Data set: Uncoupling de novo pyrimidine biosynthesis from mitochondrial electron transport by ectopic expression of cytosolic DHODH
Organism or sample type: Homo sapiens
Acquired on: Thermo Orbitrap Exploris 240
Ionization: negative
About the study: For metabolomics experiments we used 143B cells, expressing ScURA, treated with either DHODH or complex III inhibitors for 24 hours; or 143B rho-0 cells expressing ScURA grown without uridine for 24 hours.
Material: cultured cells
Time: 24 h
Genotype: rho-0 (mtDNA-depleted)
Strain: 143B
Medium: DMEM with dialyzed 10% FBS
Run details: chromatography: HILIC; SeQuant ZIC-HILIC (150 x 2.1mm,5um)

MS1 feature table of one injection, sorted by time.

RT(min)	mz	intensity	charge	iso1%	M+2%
14.31	817.720	3.8e5	-	-	-
14.31	714.092	3.3e5	-	-	-
14.33	771.403	3.3e5	-	-	-
14.33	764.738	3.2e5	-	-	-
14.34	552.810	5.4e5	-	-	-
14.34	806.724	3.9e5	-	-	-
14.34	842.044	3.1e5	-	-	-
14.34	850.706	1.9e5	-	-	-
14.36	665.439	5.3e5	-	-	-
14.36	171.139	4.2e5	-	-	-
14.36	736.081	3.2e5	-	-	-
14.36	877.367	3.0e5	-	-	-
14.36	784.734	2.6e5	-	-	-
14.37	84.009	2.9e5	-	-	-
14.39	74.025	2.3e5	-	-	-
14.42	236.931	1.2e6	-	-	-
14.42	100.217	2.6e5	-	-	-
14.44	83.724	2.5e5	-	-	-
14.45	470.841	9.7e5	-	-	-
14.45	218.921	6.2e5	-	-	-
14.45	190.944	5.5e5	-	-	-
14.45	60.759	5.2e5	-	-	-
14.45	287.899	3.4e5	-	-	-
14.45	182.923	2.1e5	-	-	-
14.47	208.954	4.5e5	-	-	-
14.47	102.990	4.1e5	-	-	-
14.47	255.228	3.3e5	-	-	-
14.47	716.788	3.2e5	-	-	-
14.47	190.955	2.9e5	-	-	-
14.47	142.982	2.4e5	-	-	-
14.48	364.877	9.9e5	-	-	-
14.48	269.928	9.9e5	-	-	-
14.48	864.717	8.4e5	-	-	-
14.48	342.895	7.1e5	-	-	-
14.48	548.828	6.1e5	-	-	-
14.48	123.971	5.4e5	-	-	-
14.48	82.975	4.9e5	-	-	-
14.48	732.427	4.6e5	-	-	-
14.48	246.898	4.4e5	-	-	-
14.48	184.961	2.1e5	-	-	-
14.50	228.939	7.7e5	-	-	-
14.50	207.953	6.5e5	-	-	-
14.50	705.771	5.8e5	-	-	-
14.50	60.986	4.6e5	-	-	-
14.50	98.025	3.6e5	-	-	-
14.51	838.056	1.4e6	-	-	-
14.51	696.779	1.1e6	-	-	-
14.51	479.831	1.1e6	-	-	-
14.51	691.760	8.5e5	-	-	-
14.51	499.827	8.4e5	-	-	-
14.51	704.107	8.0e5	-	-	-
14.51	400.885	7.7e5	-	-	-
14.51	878.209	7.1e5	-	-	-
14.51	454.351	6.8e5	-	-	-
14.51	70.311	5.6e5	-	-	-
14.51	676.112	5.6e5	-	-	-
14.51	754.751	5.5e5	-	-	-
14.51	76.198	5.2e5	-	-	-
14.51	739.427	4.5e5	-	-	-
14.51	661.448	4.3e5	-	-	-
14.51	795.415	4.2e5	-	-	-
14.51	642.777	3.7e5	-	-	-
14.51	547.326	3.4e5	-	-	-
14.51	186.972	3.0e5	-	-	-
14.51	110.216	2.0e5	-	-	-
14.53	446.845	1.3e6	-	-	-
14.53	860.047	1.1e6	-	-	-
14.53	873.377	1.1e6	-	-	-
14.53	696.770	1.0e6	-	-	-
14.53	789.738	9.5e5	-	-	-
14.53	340.881	9.3e5	-	-	-
14.53	183.984	9.2e5	-	-	-
14.53	724.773	8.9e5	-	-	-
14.53	845.391	8.5e5	-	-	-
14.53	185.971	6.8e5	-	-	-
14.53	586.817	6.2e5	-	-	-
14.53	711.433	6.0e5	-	-	-
14.53	73.976	5.5e5	-	-	-
14.53	552.810	5.3e5	-	-	-
14.53	527.330	5.2e5	2	62	-
14.53	521.822	5.1e5	-	-	-
14.53	760.094	4.8e5	-	-	-
14.53	286.890	4.8e5	-	-	-
14.53	674.796	4.5e5	-	-	-
14.53	101.989	4.4e5	-	-	-
14.53	82.975	3.6e5	-	-	-
14.53	256.927	2.5e5	-	-	-
14.54	772.244	1.3e6	2	76	-
14.54	508.836	1.1e6	-	-	-
14.54	897.703	1.1e6	-	-	-
14.54	373.867	1.0e6	-	-	-
14.54	754.416	8.6e5	-	-	-
14.54	826.729	8.4e5	-	-	-
14.54	334.883	8.4e5	-	-	-
14.54	621.815	7.7e5	-	-	-
14.54	270.929	7.2e5	-	-	-
14.54	320.885	6.8e5	-	-	-
14.54	91.637	6.1e5	-	-	-
14.54	420.863	5.9e5	-	-	-
14.54	100.217	4.9e5	-	-	-
14.54	124.972	4.4e5	-	-	-
14.54	271.938	4.4e5	-	-	-
14.54	352.861	4.2e5	-	-	-
14.54	727.779	4.1e5	-	-	-
14.54	797.724	4.1e5	-	-	-
14.54	64.424	3.9e5	-	-	-
14.54	749.412	2.6e5	-	-	-
14.56	758.753	1.4e6	-	-	-
14.56	145.984	1.3e6	-	-	-
14.56	825.227	1.1e6	2	144	-
14.56	590.814	1.0e6	-	-	-
14.56	226.861	9.7e5	-	-	-
14.56	100.002	9.2e5	-	-	-
14.56	692.781	6.6e5	-	-	-
14.56	873.712	6.1e5	-	-	-
14.56	79.863	6.0e5	-	-	-
14.56	825.059	6.0e5	-	-	-
14.56	205.966	5.0e5	-	-	-
14.56	204.971	4.1e5	-	-	-
14.56	526.840	3.2e5	-	-	-
14.56	85.750	3.0e5	-	-	-
14.58	813.734	1.1e6	-	-	-
14.58	430.849	9.5e5	-	-	-
14.58	845.222	9.5e5	2	60	-
14.58	684.107	8.9e5	-	-	-
14.58	782.076	8.8e5	-	-	-
14.58	638.778	8.3e5	-	-	-
14.58	60.759	8.2e5	-	-	-
14.58	536.813	8.1e5	-	-	-
14.58	895.368	8.0e5	-	-	-
14.58	774.748	7.6e5	-	-	-
14.58	719.096	6.9e5	-	-	-
14.58	866.716	6.2e5	-	-	-
14.58	746.755	6.2e5	-	-	-
14.58	744.742	6.0e5	-	-	-
14.58	752.767	5.4e5	-	-	-
14.58	62.202	5.3e5	-	-	-
14.58	767.748	5.0e5	3	76	-
14.58	83.724	4.6e5	-	-	-
14.58	315.402	4.1e5	-	-	-
14.58	825.393	3.8e5	-	-	-
14.59	295.405	1.4e6	-	-	-
14.59	580.312	1.1e6	-	-	-
14.59	655.289	1.1e6	2	45	-
14.59	585.796	9.9e5	-	-	-
14.59	354.892	9.2e5	-	-	-
14.59	780.761	8.6e5	-	-	-
14.59	296.908	8.5e5	-	-	-
14.59	303.909	7.0e5	-	-	-
14.59	162.955	6.4e5	-	-	-
14.59	378.885	6.1e5	-	-	-
14.59	732.760	4.7e5	-	-	-
14.59	833.743	4.7e5	-	-	-
14.59	440.886	4.3e5	-	-	-
14.59	810.070	3.7e5	-	-	-
14.59	82.085	3.4e5	-	-	-
14.61	547.827	1.2e6	-	-	-
14.61	226.863	1.0e6	-	-	-
14.61	643.797	9.7e5	-	-	-
14.61	180.926	7.8e5	-	-	-
14.61	298.905	6.7e5	-	-	-
14.61	648.118	6.6e5	-	-	-
14.61	790.072	5.6e5	-	-	-
14.61	769.770	5.5e5	-	-	-
14.61	803.069	5.0e5	3	78	-
14.61	287.899	4.4e5	-	-	-
14.61	658.774	4.4e5	-	-	-
14.61	376.906	2.8e5	-	-	-
14.62	792.240	8.2e5	2	91	-
14.62	387.878	7.4e5	-	-	-
14.62	817.397	6.3e5	-	-	-
14.62	663.806	4.2e5	-	-	-
14.64	86.975	7.3e5	-	-	-
14.64	855.725	7.2e5	-	-	-
14.65	96.970	5.4e5	-	-	-
14.67	162.964	5.0e5	-	-	-
14.68	640.779	8.4e5	-	-	-
14.68	587.798	6.8e5	-	-	-
14.68	688.764	5.7e5	-	-	-
14.68	799.726	5.6e5	-	-	-
14.68	324.885	4.9e5	-	-	-
14.68	794.728	4.5e5	-	-	-
14.70	673.765	1.4e6	-	-	-
14.70	620.783	1.2e6	-	-	-
14.70	693.761	1.0e6	-	-	-
14.70	726.748	9.3e5	-	-	-
14.70	746.743	6.0e5	-	-	-
14.70	662.774	4.2e5	-	-	-
14.70	487.818	3.0e5	-	-	-
14.70	668.763	2.9e5	-	-	-
14.70	757.747	2.5e5	-	-	-
14.70	60.981	1.7e5	-	-	-
14.72	567.801	9.0e5	-	-	-
14.72	461.836	6.6e5	-	-	-
14.72	779.729	6.4e5	-	-	-
14.73	840.699	1.0e6	-	-	-
14.73	734.735	9.3e5	-	-	-
14.73	648.766	5.5e5	-	-	-
14.73	595.784	5.2e5	-	-	-
14.73	302.891	3.9e5	-	-	-
14.73	356.374	3.4e5	-	-	-
14.73	401.850	3.1e5	-	-	-
14.73	709.736	2.4e5	-	-	-
14.73	670.762	1.7e5	-	-	-
14.75	342.882	5.7e5	-	-	-
14.75	681.752	5.6e5	-	-	-
14.75	701.748	5.2e5	-	-	-
14.75	500.824	5.0e5	-	-	-
14.75	750.708	4.6e5	-	-	-
14.75	575.788	3.0e5	-	-	-
14.75	552.787	2.2e5	-	-	-
14.75	434.836	1.8e5	-	-	-
14.76	284.898	1.3e6	-	-	-
14.76	139.975	1.1e6	-	-	-
14.76	383.855	9.0e5	-	-	-
14.76	856.673	5.5e5	-	-	-
14.76	636.757	4.5e5	-	-	-
14.76	469.823	4.1e5	-	-	-
14.76	356.872	3.6e5	-	-	-
14.76	288.896	2.9e5	-	-	-
14.76	380.851	2.8e5	-	-	-
14.76	446.822	2.5e5	-	-	-
14.78	538.780	1.4e6	-	-	-
14.78	363.859	1.3e6	-	-	-
14.78	644.744	1.1e6	-	-	-
14.78	424.828	7.5e5	-	-	-
14.78	578.772	7.0e5	-	-	-
14.78	222.924	4.3e5	-	-	-
14.78	689.739	3.7e5	-	-	-
14.78	697.726	3.4e5	-	-	-
14.78	516.798	3.4e5	-	-	-
14.78	872.646	3.3e5	-	-	-
14.78	611.758	3.2e5	-	-	-
14.78	656.753	3.0e5	-	-	-
14.78	603.771	2.5e5	-	-	-
14.78	458.832	2.2e5	-	-	-
14.79	328.888	4.7e5	-	-	-
14.79	599.749	3.7e5	-	-	-
14.79	766.683	3.6e5	-	-	-
14.79	477.810	3.5e5	-	-	-
14.79	591.762	2.8e5	-	-	-
14.79	619.745	2.8e5	-	-	-
14.79	486.815	2.2e5	-	-	-
14.79	115.040	1.8e5	-	-	-
14.79	684.737	1.4e5	-	-	-
14.81	660.718	4.9e5	-	-	-
14.81	594.746	4.5e5	-	-	-
14.81	304.869	4.3e5	-	-	-
14.81	434.813	3.9e5	-	-	-
14.81	782.656	3.3e5	-	-	-
14.81	485.797	2.4e5	-	-	-
14.81	540.778	2.1e5	-	-	-
14.81	84.009	2.0e5	-	-	-
14.81	185.155	1.4e5	-	-	-
14.82	488.782	9.8e5	-	-	-
14.82	554.754	9.2e5	-	-	-
14.82	140.940	5.3e5	-	-	-
14.82	274.887	4.6e5	-	-	-
14.82	379.833	4.1e5	-	-	-
14.82	344.861	3.0e5	-	-	-
14.82	281.248	1.5e5	-	-	-
14.82	260.884	1.3e5	-	-	-
14.82	238.898	1.3e5	-	-	-
14.82	410.833	1.2e5	-	-	-
14.84	371.846	5.8e5	-	-	-
14.84	180.932	4.9e5	-	-	-
14.84	570.728	4.8e5	-	-	-
14.84	440.802	4.4e5	1	35	-
14.84	384.815	4.1e5	-	-	-
14.84	252.905	3.9e5	-	-	-
14.84	532.772	3.6e5	-	-	-
14.84	676.692	3.5e5	-	-	-
14.84	607.736	2.7e5	-	-	-
14.84	400.789	2.4e5	-	-	-
14.84	340.858	2.2e5	-	-	-
14.84	556.751	2.0e5	-	-	-
14.84	490.780	1.8e5	-	-	-
14.84	161.957	1.7e5	-	-	-
14.84	172.926	1.6e5	-	-	-
14.84	501.771	1.5e5	-	-	-
14.84	184.961	1.3e5	-	-	-
14.85	464.763	1.1e6	-	-	-
14.85	564.719	2.1e5	-	-	-
14.85	202.940	1.6e5	-	-	-
14.85	82.030	1.1e5	-	-	-
14.87	504.756	6.2e5	-	-	-
14.87	320.843	4.2e5	-	-	-
14.87	97.984	3.9e5	-	-	-
14.87	216.916	2.8e5	-	-	-
14.87	610.720	2.3e5	-	-	-
14.87	360.797	2.2e5	-	-	-
14.87	442.781	2.1e5	-	-	-
14.87	87.009	2.1e5	-	-	-
14.87	396.825	2.0e5	-	-	-
14.87	196.906	1.7e5	-	-	-
14.87	360.835	1.7e5	-	-	-
14.87	509.759	1.5e5	-	-	-
14.87	156.914	1.4e5	-	-	-
14.89	154.915	1.0e6	-	-	-
14.89	398.791	8.3e5	-	-	-
14.89	184.929	3.0e5	-	-	-
14.89	466.761	2.3e5	-	-	-
14.89	798.631	1.6e5	-	-	-
14.89	478.770	1.3e5	-	-	-
14.90	358.799	8.9e5	-	-	-
14.90	194.908	8.2e5	-	-	-
14.90	278.852	5.0e5	-	-	-
14.90	234.895	4.4e5	-	-	-
14.90	238.859	4.1e5	-	-	-
14.90	480.737	3.4e5	-	-	-
14.90	548.746	3.2e5	-	-	-
14.90	292.828	3.1e5	-	-	-
14.90	692.666	2.6e5	-	-	-
14.90	250.868	2.2e5	-	-	-
14.90	141.974	1.7e5	-	-	-
14.90	222.891	1.7e5	-	-	-
14.90	185.118	1.6e5	-	-	-
14.92	198.905	1.1e6	-	-	-
14.92	290.861	3.0e5	-	-	-
14.92	74.968	2.4e5	-	-	-
14.92	708.640	2.2e5	-	-	-
14.92	684.679	1.7e5	-	-	-
14.92	414.765	1.7e5	-	-	-
14.92	356.832	1.6e5	-	-	-
14.92	282.888	1.3e5	-	-	-
14.93	162.948	3.2e5	-	-	-
14.93	586.702	3.1e5	-	-	-
14.93	336.817	1.9e5	-	-	-
14.93	200.903	1.6e5	-	-	-
14.93	830.577	1.4e5	-	-	-
14.93	670.685	1.4e5	-	-	-
14.93	241.217	1.3e5	-	-	-
14.93	214.911	1.1e5	-	-	-
14.93	166.994	9.4e4	-	-	-
14.95	212.913	1.3e6	-	-	-
14.95	456.776	1.8e5	-	-	-
14.96	119.002	1.6e5	-	-	-
14.96	602.675	1.3e5	-	-	-
14.98	61.000	5.7e5	-	-	-
14.98	520.730	1.9e5	-	-	-
14.98	128.997	1.2e5	-	-	-
15.00	176.961	1.9e5	-	-	-
15.00	814.605	1.6e5	-	-	-
15.00	600.709	1.1e5	-	-	-
15.00	91.040	7.9e4	-	-	-
15.01	163.062	2.3e5	-	-	-
15.01	98.967	2.0e5	-	-	-
15.01	235.121	1.8e5	-	-	-
15.01	391.842	1.6e5	-	-	-
15.03	379.833	2.3e5	-	-	-
15.03	509.758	1.3e5	-	-	-
15.03	237.134	1.2e5	-	-	-
15.03	584.735	9.3e4	-	-	-
15.04	450.810	1.9e5	-	-	-
15.06	157.123	2.2e5	-	-	-
15.06	255.237	1.7e5	-	-	-
15.06	224.166	1.7e5	-	-	-
15.08	60.986	5.2e5	-	-	-
15.08	281.161	1.6e5	-	-	-
15.08	143.071	1.2e5	-	-	-
15.09	424.828	4.1e5	-	-	-
15.09	652.731	1.8e5	-	-	-
15.09	485.797	1.8e5	-	-	-
15.09	617.743	1.4e5	-	-	-
15.09	157.087	1.3e5	-	-	-
15.09	518.763	1.2e5	-	-	-
15.09	165.041	1.1e5	-	-	-
15.11	538.780	3.4e5	-	-	-
15.11	519.766	2.0e5	-	-	-
15.11	478.793	1.5e5	-	-	-
15.11	425.810	1.2e5	-	-	-
15.11	856.672	1.1e5	-	-	-
15.12	644.744	2.6e5	-	-	-
15.12	670.725	1.6e5	-	-	-
15.12	389.841	1.5e5	-	-	-
15.12	638.736	1.4e5	-	-	-
15.12	502.789	1.4e5	-	-	-
15.14	503.792	2.4e5	-	-	-
15.14	477.811	2.0e5	-	-	-
15.14	462.797	1.8e5	-	-	-
15.14	340.858	1.6e5	-	-	-
15.15	363.859	4.2e5	-	-	-
15.15	417.824	2.6e5	-	-	-
15.15	578.772	1.8e5	-	-	-
15.15	64.001	1.4e5	-	-	-
15.15	358.869	9.3e4	-	-	-
15.17	416.841	1.2e6	-	-	-
15.17	522.806	3.9e5	-	-	-
15.17	442.823	3.6e5	-	-	-
15.17	609.757	2.4e5	-	-	-
15.17	664.740	2.0e5	-	-	-
15.17	470.806	1.7e5	-	-	-
15.17	590.743	1.7e5	-	-	-
15.17	576.771	1.4e5	-	-	-
15.19	462.819	3.7e5	-	-	-
15.19	78.959	3.5e5	-	-	-
15.19	601.770	2.6e5	-	-	-
15.19	750.708	1.8e5	-	-	-
15.19	515.802	1.6e5	-	-	-
15.19	281.249	1.6e5	-	-	-
